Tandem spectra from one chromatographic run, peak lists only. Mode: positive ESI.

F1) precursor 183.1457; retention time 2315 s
{"x": [72.084, 77.037, 80.976, 96.944, 98.985, 115.056, 140.047, 142.061, 168.069],
 "RelativeIntensity": [48, 50, 153, 112, 819, 1000, 201, 338, 221]}

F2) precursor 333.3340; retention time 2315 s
{"x": [80.947, 91.054, 108.074, 241.284, 246.222, 333.330],
 "RelativeIntensity": [152, 349, 264, 789, 332, 1000]}

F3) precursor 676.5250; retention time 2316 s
{"x": [80.950, 136.060, 147.101, 254.832, 676.522],
 "RelativeIntensity": [160, 104, 216, 284, 1000]}

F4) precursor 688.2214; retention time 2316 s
{"x": [147.061, 207.035, 221.073, 326.979, 328.977, 343.017, 344.014, 345.008, 359.056, 404.988, 431.082, 433.068, 688.229],
 "RelativeIntensity": [405, 137, 212, 345, 86, 88, 822, 177, 90, 192, 549, 99, 1000]}

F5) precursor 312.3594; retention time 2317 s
{"x": [55.017, 57.073, 60.082, 73.025, 80.948, 82.944, 312.360],
 "RelativeIntensity": [13, 40, 14, 60, 226, 48, 1000]}

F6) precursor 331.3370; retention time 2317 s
{"x": [98.986, 106.093, 313.322],
 "RelativeIntensity": [1000, 134, 462]}

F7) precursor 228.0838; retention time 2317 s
{"x": [59.935, 67.055, 81.070, 100.959],
 "RelativeIntensity": [172, 1000, 400, 669]}

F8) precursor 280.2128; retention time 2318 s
{"x": [57.073, 58.076, 65.041, 66.046, 77.040, 78.043, 93.035, 121.030, 122.032, 122.999, 128.067, 129.061, 149.023, 150.026, 153.066, 155.086, 172.038, 173.042, 174.052, 184.035, 201.048, 202.050, 222.149],
 "RelativeIntensity": [24, 30, 41, 29, 97, 28, 53, 49, 54, 22, 21, 29, 1000, 826, 31, 47, 41, 38, 68, 77, 557, 706, 28]}

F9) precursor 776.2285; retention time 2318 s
{"x": [73.049, 147.061, 207.025, 221.081, 223.065, 265.025, 266.995, 267.014, 281.048, 324.991, 341.017, 355.070, 355.100, 371.094, 371.113, 415.050, 429.065, 429.088, 429.099, 445.089, 445.116, 445.139, 503.071, 503.103, 503.126, 544.610, 741.168, 741.210],
 "RelativeIntensity": [70, 107, 381, 79, 190, 29, 373, 121, 733, 32, 908, 1000, 133, 542, 177, 144, 183, 188, 57, 37, 325, 115, 40, 206, 79, 123, 96, 372]}

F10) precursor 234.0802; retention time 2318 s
{"x": [84.082, 117.058, 216.125],
 "RelativeIntensity": [122, 36, 1000]}

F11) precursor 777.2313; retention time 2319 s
{"x": [207.041, 223.064, 267.002, 268.005, 281.049, 282.048, 297.064, 341.020, 342.000, 342.018, 355.074, 356.073, 371.098, 372.088, 372.102, 416.040, 429.077, 429.107, 430.079, 430.106, 445.103, 446.108, 504.086, 504.118, 520.136, 605.386, 742.211, 777.237],
 "RelativeIntensity": [123, 319, 387, 287, 997, 576, 147, 406, 161, 459, 509, 863, 1000, 322, 368, 349, 342, 165, 287, 381, 375, 555, 346, 315, 195, 589, 144, 360]}

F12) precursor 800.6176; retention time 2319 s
{"x": [664.516, 800.611],
 "RelativeIntensity": [361, 1000]}

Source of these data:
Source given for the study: vinegar
Acquired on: Agilent 5977B,  TripleTOF5600
Material: commercial vinegar
Data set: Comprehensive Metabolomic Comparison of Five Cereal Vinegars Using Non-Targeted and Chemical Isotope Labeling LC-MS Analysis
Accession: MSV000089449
